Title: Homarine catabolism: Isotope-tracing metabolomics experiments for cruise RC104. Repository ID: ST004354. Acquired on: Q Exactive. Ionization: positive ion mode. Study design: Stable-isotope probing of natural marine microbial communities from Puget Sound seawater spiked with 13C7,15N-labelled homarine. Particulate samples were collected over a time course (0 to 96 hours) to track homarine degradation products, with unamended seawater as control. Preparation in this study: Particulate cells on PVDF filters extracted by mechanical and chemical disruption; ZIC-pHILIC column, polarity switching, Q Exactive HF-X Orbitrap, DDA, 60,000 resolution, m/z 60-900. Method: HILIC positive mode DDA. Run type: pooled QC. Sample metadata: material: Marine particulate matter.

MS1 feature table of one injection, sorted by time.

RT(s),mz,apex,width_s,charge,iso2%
509,173.1284,8.0e3,37,-,-
509,99.0920,7.9e3,33,-,-
509,109.0763,7.8e3,29,-,-
510,176.1280,5.0e4,20,-,-
510,140.0211,3.0e4,119,-,-
510,144.0784,2.8e4,10,-,-
510,384.4026,1.2e4,82,-,-
510,267.1548,1.0e4,18,-,-
510,348.1417,8.5e3,21,-,-
510,130.9665,7.7e3,23,-,-
512,159.0764,2.8e4,26,-,-
512,191.1106,2.0e4,82,-,-
512,121.0398,1.6e4,17,-,-
512,256.2632,1.3e4,28,-,-
512,251.8913,9.2e3,7,-,-
512,82.0657,7.6e3,21,-,-
512,63.0641,7.6e3,22,-,-
513,224.9482,1.7e4,13,-,-
513,373.2330,1.5e4,52,-,-
513,179.1210,1.1e4,18,-,-
513,215.0882,1.0e4,25,-,-
513,137.1073,9.8e3,21,-,-
513,204.1052,8.7e3,15,-,-
514,163.0978,3.2e4,21,-,-
514,124.8974,2.7e4,56,-,-
514,126.8953,2.7e4,62,-,-
514,195.1224,7.6e3,17,-,-
516,180.1181,1.5e4,25,-,-
516,222.0970,1.4e4,38,-,-
516,392.2872,9.2e3,55,-,-
516,157.1699,8.9e3,100,-,-
516,275.1751,8.0e3,29,-,-
517,158.0811,4.9e4,21,-,-
517,317.1340,3.0e4,22,-,-
517,288.8617,2.5e4,49,-,-
517,176.1047,2.5e4,22,-,-
517,244.1178,1.4e4,82,-,-
517,286.8637,1.3e4,14,-,-
517,140.9970,1.1e4,32,-,-
517,344.7879,9.3e3,41,-,-
517,213.1232,8.1e3,45,-,-
519,84.0578,3.4e4,6,-,-
519,204.0866,1.8e4,49,-,-
519,60.0580,1.4e4,11,-,-
519,445.7362,7.9e3,27,-,-
520,241.9598,3.6e4,50,-,-
520,299.8838,1.4e4,43,-,-
520,185.0920,1.4e4,17,-,-
520,438.7829,9.5e3,23,-,-
520,113.0541,9.1e3,11,-,-
520,123.0553,8.7e3,14,-,-
520,143.5253,8.1e3,11,-,-
520,346.7857,7.8e3,41,-,-
522,102.0917,4.1e4,29,-,-
522,285.9042,3.3e4,45,-,-
522,229.9778,3.1e4,48,-,-
522,397.7564,2.8e4,20,-,-
522,399.7543,1.8e4,23,-,-
522,149.9711,1.2e4,22,-,-
522,443.7384,1.1e4,19,-,-
522,169.0970,9.6e3,23,-,-
522,88.0398,9.4e3,17,-,-
522,142.6397,9.3e3,24,-,-
522,192.1747,8.5e3,21,-,-
522,198.1123,8.2e3,33,-,-
522,113.0478,7.7e3,13,-,-
523,84.0579,3.4e4,12,-,-
523,170.1174,3.1e4,18,-,-
523,100.0397,3.0e4,30,-,-
523,228.9808,2.7e4,49,-,-
523,395.7585,2.0e4,24,-,-
523,471.3538,1.8e4,27,-,-
523,228.9837,1.4e4,25,-,-
523,605.7432,1.1e4,13,-,-
523,603.7454,1.0e4,8,-,-
523,154.0862,1.0e4,67,-,-
523,213.0932,9.1e3,25,-,-
523,167.9217,7.9e3,14,-,-
523,102.5358,7.5e3,39,-,-
524,176.0916,4.3e4,18,-,-
524,184.9558,3.9e4,52,-,-
524,281.9083,2.9e4,19,-,-
524,114.9867,1.8e4,16,-,-
524,116.9847,1.8e4,20,-,-
524,310.8895,1.1e4,16,-,-
524,401.7522,9.3e3,16,-,-
524,224.1644,8.6e3,42,-,-
524,301.8818,7.7e3,11,-,-
526,189.1597,2.4e4,26,-,-
526,159.1572,2.3e4,38,-,-
526,341.8303,1.8e4,20,-,-
526,339.8324,1.5e4,16,-,-
526,246.9925,1.3e4,48,-,-
526,248.9904,1.3e4,46,-,-
526,425.7876,1.2e4,43,-,-
526,163.1094,1.2e4,13,-,-
526,159.0651,1.1e4,12,-,-
526,242.8798,1.0e4,39,-,-
526,197.1284,7.9e3,88,-,-
527,226.9858,1.4e4,47,-,-
527,206.1386,1.2e4,17,-,-
527,312.8874,1.1e4,20,-,-
527,186.0760,8.5e3,34,-,-
529,243.9578,3.4e4,52,-,-
529,153.0406,1.4e4,17,-,-
529,164.0916,9.4e3,37,-,-
529,139.0726,8.6e3,20,-,-
531,174.0386,3.0e4,16,-,-
531,202.9314,1.1e4,56,-,-
531,176.9922,1.1e4,18,-,-
531,99.0921,8.4e3,41,-,-
531,190.0499,7.8e3,35,-,-
532,200.9334,1.3e4,52,-,-
532,240.1624,1.2e4,16,-,-
532,340.1227,1.1e4,12,-,-
532,183.0625,8.5e3,17,-,-
532,195.1213,8.5e3,38,-,-
534,237.1464,3.1e4,17,-,-
534,135.0301,2.2e4,19,-,-
534,157.0284,2.1e4,39,-,-
534,95.0495,1.9e4,42,-,-
534,172.0967,1.4e4,79,-,-
534,215.0887,1.3e4,21,-,-
534,60.0581,1.3e4,18,-,-
534,265.1378,1.1e4,21,-,-
534,294.2019,9.9e3,17,-,-
535,172.0368,2.6e4,30,-,-
535,84.0579,2.5e4,12,-,-
535,261.0388,2.4e4,69,-,-
535,188.1280,1.1e4,34,-,-
535,213.0940,1.1e4,32,-,-
536,239.1591,1.1e4,15,-,-
536,330.9257,9.7e3,25,-,-
536,324.2166,9.1e3,79,-,-
536,200.9803,8.1e3,33,-,-
536,188.9514,8.0e3,23,-,-
536,185.9566,7.9e3,16,-,-
538,179.0848,1.2e4,18,-,-
538,110.0351,1.2e4,16,-,-
538,137.1073,8.4e3,18,-,-
539,122.0313,4.1e4,16,-,-
539,217.1069,1.1e4,49,-,-
539,131.0815,8.0e3,16,-,-
540,140.0375,2.0e4,27,-,-
540,299.1598,1.4e4,28,-,-
540,112.0997,9.2e3,34,-,-
540,270.1480,8.6e3,24,-,-
540,142.1226,7.7e3,8,-,-
542,130.0499,4.2e4,19,-,-
542,425.0127,2.1e4,31,-,-
542,228.9838,1.2e4,30,-,-
543,167.0677,3.1e4,71,-,-
543,171.0763,1.4e4,12,-,-
543,283.9727,1.2e4,30,-,-
543,222.1335,1.1e4,48,-,-
543,149.9712,8.6e3,24,-,-
543,263.0060,8.5e3,19,-,-
543,112.0620,8.0e3,31,-,-
543,350.8494,7.8e3,40,-,-
544,120.9724,7.8e3,24,-,-
546,290.8595,1.5e4,53,-,-
546,206.1022,9.6e3,43,-,-
547,358.2696,3.7e4,26,-,-
547,186.0423,2.0e4,49,-,-
547,289.1754,1.1e4,86,-,-
547,222.1086,9.4e3,11,-,-
548,201.0869,8.8e3,48,-,-
550,121.0398,1.3e4,39,-,-
550,83.0151,1.2e4,103,-,-
550,396.3943,8.5e3,64,-,-
550,226.1184,7.9e3,8,-,-
551,228.1342,4.0e4,18,-,-
551,186.9538,4.0e4,52,-,-
551,161.0959,1.9e4,6,-,-
551,202.9664,1.8e4,46,-,-
551,84.0813,9.7e3,50,-,-
551,359.2730,8.7e3,16,-,-
551,95.0859,8.2e3,49,-,-
551,192.1747,7.9e3,16,-,-
553,423.0148,2.1e4,32,-,-
553,168.0654,1.2e4,22,-,-
553,242.9463,1.2e4,41,-,-
553,285.9706,1.2e4,56,-,-
553,123.0073,1.1e4,29,-,-
553,185.9198,9.1e3,49,-,-
554,156.9906,4.0e4,27,-,-
554,199.0375,3.9e4,26,-,-
554,197.0395,3.0e4,54,-,-
554,76.0763,2.0e4,8,-,-
554,159.0764,2.0e4,49,-,-
554,226.9461,1.8e4,30,-,-
554,158.9861,1.4e4,18,-,-
554,209.0519,1.4e4,12,-,-
554,222.1123,9.6e3,88,-,-
554,94.0530,8.6e3,95,-,-
554,311.9375,7.6e3,38,-,-
555,164.0917,1.4e4,50,-,-
555,183.9219,1.1e4,25,-,-
555,154.1338,1.1e4,42,-,-
555,170.1288,8.1e3,11,-,-
